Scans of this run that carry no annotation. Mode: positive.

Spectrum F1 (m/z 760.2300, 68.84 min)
MID (5–20 %) | 341.0208
HIGH (20–50 %) | 417.0390 415.0407 361.0297 360.0322 357.0717 355.0736 301.0621 300.0653 281.0542 239.0972 225.0452 221.0866 167.0571
TOP (> 50 %) | 359.0321 299.0649 184.0753 149.0464

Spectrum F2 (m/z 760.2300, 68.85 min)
MID (5–20 %) | 742.9994 417.0171 414.9771 357.0977 355.0468 343.0156 342.0319 340.9386 183.9878
HIGH (20–50 %) | 504.1183 503.1239 431.0625 430.1062 429.0803 281.9761
TOP (> 50 %) | 505.0999 283.0054 280.9948

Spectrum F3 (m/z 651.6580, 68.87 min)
LOW (≤ 5 %) | 594.4740 311.3326 297.3666
MID (5–20 %) | 635.5245 634.5773
HIGH (20–50 %) | 651.6672 633.7227
TOP (> 50 %) | 593.5977

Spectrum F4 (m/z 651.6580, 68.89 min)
LOW (≤ 5 %) | 595.4386 369.3460
MID (5–20 %) | 635.4832 634.4433 633.5976 632.9797 591.6841
TOP (> 50 %) | 651.6625 593.6415

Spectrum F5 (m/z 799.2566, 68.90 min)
LOW (≤ 5 %) | 750.5086 742.8601 676.5850 497.7483 490.8421 436.2164 305.7363 297.8807 236.9005
MID (5–20 %) | 747.5272 429.0702 311.0634
TOP (> 50 %) | 184.0753

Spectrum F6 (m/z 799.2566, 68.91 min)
MID (5–20 %) | 773.4675 738.8202 710.9023 695.7919 657.9443 605.3613 553.6803 525.6609
HIGH (20–50 %) | 782.8541 780.9543 766.6580 765.7755 765.0845 740.8364 739.7366 547.5341 184.1336
TOP (> 50 %) | 781.8226

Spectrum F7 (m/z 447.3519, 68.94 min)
MID (5–20 %) | 149.1263 99.0900
HIGH (20–50 %) | 307.1885
TOP (> 50 %) | 289.1389 141.0767

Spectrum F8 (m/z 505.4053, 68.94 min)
TOP (> 50 %) | 447.3478 412.4373 351.1117 272.9189 257.7928 242.9401 194.0710 163.9087 142.9774 108.0457 91.8982

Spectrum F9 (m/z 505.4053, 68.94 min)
MID (5–20 %) | 453.5188 343.4124 319.2384 289.3532 263.1991
HIGH (20–50 %) | 476.3623 459.4577 456.8800 439.5367 429.4740 311.3697 283.1927 281.2729 275.2753 189.1041 161.1505
TOP (> 50 %) | 488.3365 455.4779

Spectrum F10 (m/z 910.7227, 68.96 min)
MID (5–20 %) | 875.6190 865.9771 852.7517 851.6852 850.8337 832.8683 822.5748 815.5901 813.3846 726.5104 632.3254 594.7053 517.0890 380.2448 305.8456
HIGH (20–50 %) | 893.8801 658.2991
TOP (> 50 %) | 892.9171

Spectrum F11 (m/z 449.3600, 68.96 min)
MID (5–20 %) | 444.6910 430.4767 425.1280 328.8455 319.9638 317.1144 225.0789 197.2518 174.8140 174.1234 172.8498 144.9464 126.0804
HIGH (20–50 %) | 255.0069 150.0280
TOP (> 50 %) | 149.0248

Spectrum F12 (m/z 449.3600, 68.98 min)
LOW (≤ 5 %) | 413.3704 101.1374
MID (5–20 %) | 432.3820 307.2770 150.1649 149.0585 143.1125 100.0703
HIGH (20–50 %) | 431.4059 309.1435 308.1910 289.0958
TOP (> 50 %) | 291.1282 290.1646 142.0738 141.0880

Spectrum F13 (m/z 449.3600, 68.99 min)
LOW (≤ 5 %) | 337.2782 151.0463 149.1207
MID (5–20 %) | 389.2135 307.2128 149.9800 143.1215 100.1281
HIGH (20–50 %) | 431.4978 309.1700 308.2300 289.1856 99.0868 85.0452
TOP (> 50 %) | 291.1359 290.1718 142.0948 141.1132

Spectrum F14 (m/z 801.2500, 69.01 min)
MID (5–20 %) | 766.5869 765.1102 755.9075 745.5447 742.6577 741.7122 740.8424 728.4408 615.7230 600.4730 560.4664 549.3505
HIGH (20–50 %) | 784.7731 184.0906
TOP (> 50 %) | 783.7250 782.7736 548.4055 219.1250

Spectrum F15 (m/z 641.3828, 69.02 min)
LOW (≤ 5 %) | 322.1802 105.0676
MID (5–20 %) | 629.6396 583.5014 576.4751 440.8665 312.2954 256.2373 255.2328 158.0700 147.1176 137.1351 123.9541 101.9158
HIGH (20–50 %) | 311.2970 284.2701
TOP (> 50 %) | 283.2661

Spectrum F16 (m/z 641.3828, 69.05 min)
MID (5–20 %) | 598.8076 596.6284 585.3408 581.4747 567.5692 553.3788 525.5962 435.7026 389.2910 255.2072
HIGH (20–50 %) | 624.6481 583.5807 311.3085 284.3182
TOP (> 50 %) | 623.5963 622.6633 283.3137 194.9371

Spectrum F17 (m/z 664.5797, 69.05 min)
LOW (≤ 5 %) | 411.2619 311.2975 309.2818 142.9845
MID (5–20 %) | 629.5405 608.4031 551.3330 495.2702 393.2522 377.2589 158.9791 156.9635 140.9682
HIGH (20–50 %) | 552.3370 496.2745 174.9742
TOP (> 50 %) | 647.5527 395.2685

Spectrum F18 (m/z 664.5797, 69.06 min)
LOW (≤ 5 %) | 630.4382 607.3682 552.4006 470.3683
HIGH (20–50 %) | 647.5894 646.6768 608.4735
TOP (> 50 %) | 629.5944

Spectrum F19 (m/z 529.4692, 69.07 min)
LOW (≤ 5 %) | 300.9131 277.1823
MID (5–20 %) | 147.0456
HIGH (20–50 %) | 259.1721 203.1088
TOP (> 50 %) | 221.1196 165.0564

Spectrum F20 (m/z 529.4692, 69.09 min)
LOW (≤ 5 %) | 259.7749 203.0695
MID (5–20 %) | 277.1359 221.0960
TOP (> 50 %) | 473.4282 259.1604

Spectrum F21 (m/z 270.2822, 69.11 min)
LOW (≤ 5 %) | 225.1773 211.1810 197.1111 196.1572 156.9770 144.0686 71.0999
MID (5–20 %) | 228.2390 210.1991 195.0502 192.0555 175.1646
HIGH (20–50 %) | 253.2202
TOP (> 50 %) | 252.2173 158.1041

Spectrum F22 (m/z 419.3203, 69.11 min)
MID (5–20 %) | 412.6655 346.8257 229.8313 200.1885 94.9941 91.8834
TOP (> 50 %) | 149.0249

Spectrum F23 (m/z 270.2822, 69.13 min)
LOW (≤ 5 %) | 226.1838 206.2053
MID (5–20 %) | 253.2413 238.2420 234.8147 228.2224 210.1339
HIGH (20–50 %) | 252.2268
TOP (> 50 %) | 158.1405

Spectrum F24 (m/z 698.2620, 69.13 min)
LOW (≤ 5 %) | 583.4241
MID (5–20 %) | 369.1260 355.0739 313.3029 313.1167 281.0543 167.0571
HIGH (20–50 %) | 299.0647 295.1064 149.0463
TOP (> 50 %) | 312.3010 311.2975 239.0973 225.0451 221.0865

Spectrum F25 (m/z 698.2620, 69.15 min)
LOW (≤ 5 %) | 583.4785 425.4990 369.7557 295.7381
MID (5–20 %) | 679.8644 591.1356 517.1125 313.3398 281.0411 207.0489
HIGH (20–50 %) | 443.1137 312.2721
TOP (> 50 %) | 681.1420 369.0990 311.2707 295.0641 221.0327

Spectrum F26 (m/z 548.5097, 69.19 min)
LOW (≤ 5 %) | 512.7725 219.1980
MID (5–20 %) | 540.6033 520.9166 503.4545 502.8001 488.5974 474.6942 435.1972 353.2361 312.3275 311.3492 282.3466
HIGH (20–50 %) | 531.6919 498.6539 284.3569
TOP (> 50 %) | 530.5455 475.5275

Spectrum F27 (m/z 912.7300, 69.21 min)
MID (5–20 %) | 876.6747 869.0316 853.0238 810.1272 744.3793 702.3304 689.5962 660.4028 609.2742 533.9308 523.4379 498.4358 435.0107
HIGH (20–50 %) | 895.5255 871.1508 865.6727 717.4812
TOP (> 50 %) | 894.6936

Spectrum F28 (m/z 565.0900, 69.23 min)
MID (5–20 %) | 519.5735 504.7893 453.2036 425.3913 313.3478 293.1719 282.2585 271.2779 244.2814
HIGH (20–50 %) | 548.5101 546.5485 299.3099
TOP (> 50 %) | 547.6134 509.1908 371.0738 327.3547 309.3283 281.2867

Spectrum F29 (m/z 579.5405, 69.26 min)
MID (5–20 %) | 570.9683 562.4635 549.3649 529.6198 453.2774 450.4516 327.3432 313.3274 221.1664 151.0923 137.0401 123.0223
HIGH (20–50 %) | 521.4783 295.3185 249.2173
TOP (> 50 %) | 561.4812 267.2805 239.1996

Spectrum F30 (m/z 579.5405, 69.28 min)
MID (5–20 %) | 571.0806 549.4282 453.3665 450.4915 327.3432 323.3216 309.3709 297.2293 249.3112 151.1723 137.1391
HIGH (20–50 %) | 562.5997 521.4779 295.3372 123.0981
TOP (> 50 %) | 561.5240 267.2721 239.2527

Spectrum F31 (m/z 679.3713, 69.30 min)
MID (5–20 %) | 660.5161 644.3072 637.5160 634.4350 624.5592 623.4374 621.6544 605.5333 525.3685 467.5115 436.5257 342.9342 325.2733 236.1803 195.0964 177.1648
TOP (> 50 %) | 662.5004 661.5181

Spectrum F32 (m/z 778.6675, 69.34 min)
LOW (≤ 5 %) | 731.6011
MID (5–20 %) | 761.7014 760.8019
TOP (> 50 %) | 743.6190

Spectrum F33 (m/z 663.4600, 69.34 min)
LOW (≤ 5 %) | 468.9481 439.2073
MID (5–20 %) | 663.4625
HIGH (20–50 %) | 469.3334 217.0201
TOP (> 50 %) | 607.3969 551.3337 495.2711

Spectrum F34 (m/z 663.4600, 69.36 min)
LOW (≤ 5 %) | 645.6506 216.9704
MID (5–20 %) | 551.3472
HIGH (20–50 %) | 469.3163
TOP (> 50 %) | 607.3657

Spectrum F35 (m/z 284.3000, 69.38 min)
LOW (≤ 5 %) | 248.2430 240.1818 239.1607 210.1012 171.2099 164.1926 145.1539
MID (5–20 %) | 226.1804 225.2740 224.0684 223.0411 178.1137 170.1732 127.1309
HIGH (20–50 %) | 266.2796 249.2634
TOP (> 50 %) | 256.2951 158.1563

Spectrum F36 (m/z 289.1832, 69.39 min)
MID (5–20 %) | 271.2080 229.0347 190.9845 179.0742 160.9771 153.8870 121.0311 116.9100 106.8553 106.0871 100.9063 98.9855 90.9794
HIGH (20–50 %) | 224.9681 162.9751 125.0008
TOP (> 50 %) | 174.9162 172.9735

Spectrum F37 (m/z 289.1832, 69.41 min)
MID (5–20 %) | 261.3197 233.1932 230.0312 219.1780 207.2026 201.2121 175.1001 166.1313 165.1891 163.1215 147.1072 107.0778
HIGH (20–50 %) | 272.1761 243.2552 183.1116 177.1873
TOP (> 50 %) | 271.2693 229.0393

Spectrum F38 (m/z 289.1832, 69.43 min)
LOW (≤ 5 %) | 134.9411 83.0861
MID (5–20 %) | 272.1227 257.1984 255.2777 247.1144 246.1766 243.2047 233.1511 230.1739 227.0146 226.0257 225.1226 183.0653 177.0131 107.1264
TOP (> 50 %) | 271.1826 229.0918

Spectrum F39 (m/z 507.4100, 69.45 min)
MID (5–20 %) | 490.4532 477.3431 471.4587 455.5396 447.4152 313.3368 299.2334 255.1672 237.2282 225.0785 135.1522
HIGH (20–50 %) | 449.9699 448.4301 433.5106 252.9800
TOP (> 50 %) | 489.4865 462.3763 453.4800

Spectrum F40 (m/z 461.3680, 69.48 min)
LOW (≤ 5 %) | 307.7701 167.1490
MID (5–20 %) | 444.3680 443.5178 149.0117 83.1103
HIGH (20–50 %) | 321.1447 307.1150
TOP (> 50 %) | 303.1221 289.1166 155.0798 141.0611

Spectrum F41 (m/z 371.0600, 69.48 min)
LOW (≤ 5 %) | 353.0478
MID (5–20 %) | 371.0587 329.0110 311.0002 268.9529 116.9693
TOP (> 50 %) | 195.0383

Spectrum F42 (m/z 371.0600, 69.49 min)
LOW (≤ 5 %) | 259.2133
MID (5–20 %) | 355.1259 353.0962 310.9980 295.0127 195.0344
TOP (> 50 %) | 329.0099

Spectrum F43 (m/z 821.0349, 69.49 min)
LOW (≤ 5 %) | 558.9014 549.4897 352.9335 348.8771 283.2678
MID (5–20 %) | 626.9981 584.9542 374.8572 366.8880 334.9247 184.0751
HIGH (20–50 %) | 540.8920 353.0471
TOP (> 50 %) | 450.9827

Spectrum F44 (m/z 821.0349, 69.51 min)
LOW (≤ 5 %) | 762.7366 761.7030 569.2440 521.5961
MID (5–20 %) | 803.7438 802.6636 549.5964
TOP (> 50 %) | 627.0519

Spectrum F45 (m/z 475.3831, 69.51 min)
HIGH (20–50 %) | 396.6687 368.1357 356.0973 355.0616 326.9464 277.8239 219.0292 216.0036 213.0571 208.1230 200.0748 155.2020 135.8528
TOP (> 50 %) | 149.0251

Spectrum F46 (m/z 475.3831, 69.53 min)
MID (5–20 %) | 466.4265 439.5301 425.5219 335.3262 167.0511
HIGH (20–50 %) | 458.3567 419.3889 415.3166 321.2299 307.2014 303.2323 169.1594 155.0978 149.0393 141.1424
TOP (> 50 %) | 457.4016 317.2784 289.1711

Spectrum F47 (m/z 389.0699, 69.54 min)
HIGH (20–50 %) | 241.9204 114.0122 96.0591
TOP (> 50 %) | 376.2694 180.7996 149.0251 124.9498 122.0974 122.0574 109.1022 95.0871

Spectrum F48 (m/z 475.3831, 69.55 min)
MID (5–20 %) | 433.3638 419.3499 279.1455 269.2374 221.1216 148.9398
HIGH (20–50 %) | 458.3795 335.1805 321.3195 303.1561 169.2141 113.0255
TOP (> 50 %) | 457.4192 317.0873 307.2520 289.1339 155.1116 141.1064

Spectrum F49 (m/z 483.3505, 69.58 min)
MID (5–20 %) | 456.0769 440.8516 437.7129 419.4694 376.1639 361.3346 353.2523 255.2554 217.2118 213.1422 185.0879
HIGH (20–50 %) | 427.5052 423.3640 343.3252 329.2405 269.3070
TOP (> 50 %) | 466.5085 465.5105

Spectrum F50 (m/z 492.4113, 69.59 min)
TOP (> 50 %) | 430.4834 286.7155 227.7776 218.2358 195.0382 149.0249 140.0689

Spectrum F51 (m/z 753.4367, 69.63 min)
LOW (≤ 5 %) | 718.8663 695.6654 559.5391 497.6534 251.2263
MID (5–20 %) | 723.4178 693.3751 378.3240 340.0304
HIGH (20–50 %) | 736.4396 735.7823 734.7765
TOP (> 50 %) | 379.4581

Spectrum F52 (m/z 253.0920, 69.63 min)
MID (5–20 %) | 235.2219 235.1300 150.9751 149.1334 126.9386 123.1187 109.1023 95.0859
HIGH (20–50 %) | 235.1114 211.0324 195.0374 193.0046 150.9574 98.9851
TOP (> 50 %) | 168.9858 132.9643 116.9692 108.9278

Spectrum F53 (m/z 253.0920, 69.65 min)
LOW (≤ 5 %) | 221.2707 215.1888 125.1118
MID (5–20 %) | 236.2944 212.0743 197.0643 196.0324 177.1315 175.0940 169.1043 151.0482 123.0769
HIGH (20–50 %) | 217.1391 59.0876
TOP (> 50 %) | 235.1796 211.0012 194.9850 192.9633

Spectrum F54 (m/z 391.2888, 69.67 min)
LOW (≤ 5 %) | 289.1763 277.3433 141.1806 133.0488
MID (5–20 %) | 374.2875 373.3815 261.2223 233.1872 195.1182 113.0719
HIGH (20–50 %) | 167.0119
TOP (> 50 %) | 279.1003 148.9960

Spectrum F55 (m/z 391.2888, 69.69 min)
LOW (≤ 5 %) | 374.3126 355.3157 289.1562 257.3048 141.1764
MID (5–20 %) | 373.3126 349.2415 331.2741 261.2107 251.2047 233.0833 195.1781
HIGH (20–50 %) | 167.0200 113.0843
TOP (> 50 %) | 279.1252 149.0131

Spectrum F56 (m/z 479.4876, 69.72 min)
LOW (≤ 5 %) | 462.4067 407.3690 389.4550 255.1843
MID (5–20 %) | 461.3718 434.3820 405.4211
TOP (> 50 %) | 425.4612

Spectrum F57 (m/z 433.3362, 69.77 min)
LOW (≤ 5 %) | 210.9520 208.9566 167.0348
HIGH (20–50 %) | 98.9854
TOP (> 50 %) | 149.0249

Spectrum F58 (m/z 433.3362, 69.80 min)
LOW (≤ 5 %) | 319.0814
MID (5–20 %) | 416.4126 323.0031 99.1372
HIGH (20–50 %) | 415.5044 320.9487 307.2195 293.2602 148.9968 85.0922
TOP (> 50 %) | 289.1564 275.1714 127.1088

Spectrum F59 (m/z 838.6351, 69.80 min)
LOW (≤ 5 %) | 299.0287
MID (5–20 %) | 779.5236 549.2982 184.0751
HIGH (20–50 %) | 761.5129 521.2654
TOP (> 50 %) | 773.5499

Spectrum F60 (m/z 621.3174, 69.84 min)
LOW (≤ 5 %) | 565.2526 377.0951 243.1767 241.1978 213.1659 193.0436 159.0823 147.1184
MID (5–20 %) | 453.1272 427.0681 335.1805 279.1173 223.0542 215.1452
HIGH (20–50 %) | 509.1904 433.1585 271.2086
TOP (> 50 %) | 621.3165

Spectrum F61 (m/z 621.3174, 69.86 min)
LOW (≤ 5 %) | 603.6023 453.1343 279.0570 215.1074
MID (5–20 %) | 433.1480 427.0809 335.1462 271.1640 241.1311
HIGH (20–50 %) | 509.1944
TOP (> 50 %) | 565.2717

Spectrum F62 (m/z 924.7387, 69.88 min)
MID (5–20 %) | 906.3342 889.8812 889.1261 879.2435 868.0135 817.7073 812.7950 811.1625 785.6238 615.5392 543.8475 503.1211 366.3629
HIGH (20–50 %) | 907.9482 883.3418 862.9774 752.9324
TOP (> 50 %) | 906.9871

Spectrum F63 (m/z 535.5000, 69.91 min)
MID (5–20 %) | 527.0778 516.6872 507.2752 499.5924 486.5487 484.4875 482.5188 461.5155 299.2227 255.2309 251.2002 237.1696 219.2300
HIGH (20–50 %) | 503.1618 485.6634 281.0487
TOP (> 50 %) | 518.9841 517.5454

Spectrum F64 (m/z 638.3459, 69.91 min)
LOW (≤ 5 %) | 469.1225 133.0865 95.0866
MID (5–20 %) | 581.2453 525.1835 394.0946 393.0895
HIGH (20–50 %) | 526.1881 311.2972 283.2662
TOP (> 50 %) | 582.2513

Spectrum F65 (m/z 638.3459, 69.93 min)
LOW (≤ 5 %) | 583.2997
MID (5–20 %) | 619.6920 581.1655 311.2932 283.3073
HIGH (20–50 %) | 621.4398 620.6271
TOP (> 50 %) | 582.2755

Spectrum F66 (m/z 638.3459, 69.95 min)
LOW (≤ 5 %) | 603.4249 578.4840 339.1942
MID (5–20 %) | 620.6156 619.6887 583.3342 581.1951 526.1903 311.2977 283.2952
HIGH (20–50 %) | 621.4460
TOP (> 50 %) | 582.2460

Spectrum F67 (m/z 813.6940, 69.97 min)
LOW (≤ 5 %) | 794.8684 531.0265 525.4384 524.3965
MID (5–20 %) | 796.6466 784.3490 783.3429 778.7249 764.6426 762.5724 620.0471 619.1680 526.3118
TOP (> 50 %) | 795.7437 184.0098

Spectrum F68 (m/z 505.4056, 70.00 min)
MID (5–20 %) | 497.5139 455.5503 449.6921 447.3424 446.0396 445.3947 381.3885 345.3044 328.2928 253.1578 237.1133 225.1447 223.2238 209.1740 193.2484 183.1703
HIGH (20–50 %) | 488.3627
TOP (> 50 %) | 487.4740

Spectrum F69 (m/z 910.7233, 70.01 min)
MID (5–20 %) | 893.6494 874.7211 863.5941 850.9310 849.5294 818.1562 801.4857 771.6208 701.3445 678.5591 657.0870 551.6110 543.6052 531.3792 503.1073 421.2188
HIGH (20–50 %) | 847.7439
TOP (> 50 %) | 892.8961

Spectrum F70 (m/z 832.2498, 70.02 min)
MID (5–20 %) | 429.0933 418.9998 400.9892 344.9801 341.0216 167.0573
HIGH (20–50 %) | 415.0414 359.0322 285.0130 281.0543 239.0975 225.0454 221.0867 149.0465
TOP (> 50 %) | 355.0737 299.0652

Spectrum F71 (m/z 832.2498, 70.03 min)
LOW (≤ 5 %) | 815.3523 814.7158 577.0789 415.0612 221.0579
MID (5–20 %) | 503.1716 429.1821 341.0660 266.9945
HIGH (20–50 %) | 281.0292
TOP (> 50 %) | 355.0984

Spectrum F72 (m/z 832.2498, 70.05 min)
LOW (≤ 5 %) | 813.9166 415.1110 340.9652 221.0108
MID (5–20 %) | 815.0271 577.0809 503.1550 429.0724 266.9683
HIGH (20–50 %) | 281.0178
TOP (> 50 %) | 355.0398

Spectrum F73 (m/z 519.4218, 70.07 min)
LOW (≤ 5 %) | 247.2181
MID (5–20 %) | 510.8221 503.1678 500.3517 470.6959 459.5602 456.2177 451.1633 443.4615 429.5244 379.3173 361.3216 311.2454 249.2265 235.2307
HIGH (20–50 %) | 502.3552 469.4665
TOP (> 50 %) | 501.5083

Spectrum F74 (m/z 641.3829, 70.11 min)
MID (5–20 %) | 612.8434 605.6608 585.5020 581.8890 529.5280 473.4019 449.3672 255.2678
HIGH (20–50 %) | 624.6206 622.6712 389.2501 379.3050 311.3285 284.3158
TOP (> 50 %) | 623.6320 583.5663 283.2688 195.1041

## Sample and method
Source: Mus musculus
Acquired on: LTQ Orbitrap Velos
Preparation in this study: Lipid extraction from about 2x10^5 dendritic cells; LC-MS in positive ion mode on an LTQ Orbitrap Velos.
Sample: treatment: West Nile virus wild type (WNV-NY); time: 8 h; method: lipidomics, positive mode, LTQ Orbitrap Velos; material: dendritic cells
Dataset: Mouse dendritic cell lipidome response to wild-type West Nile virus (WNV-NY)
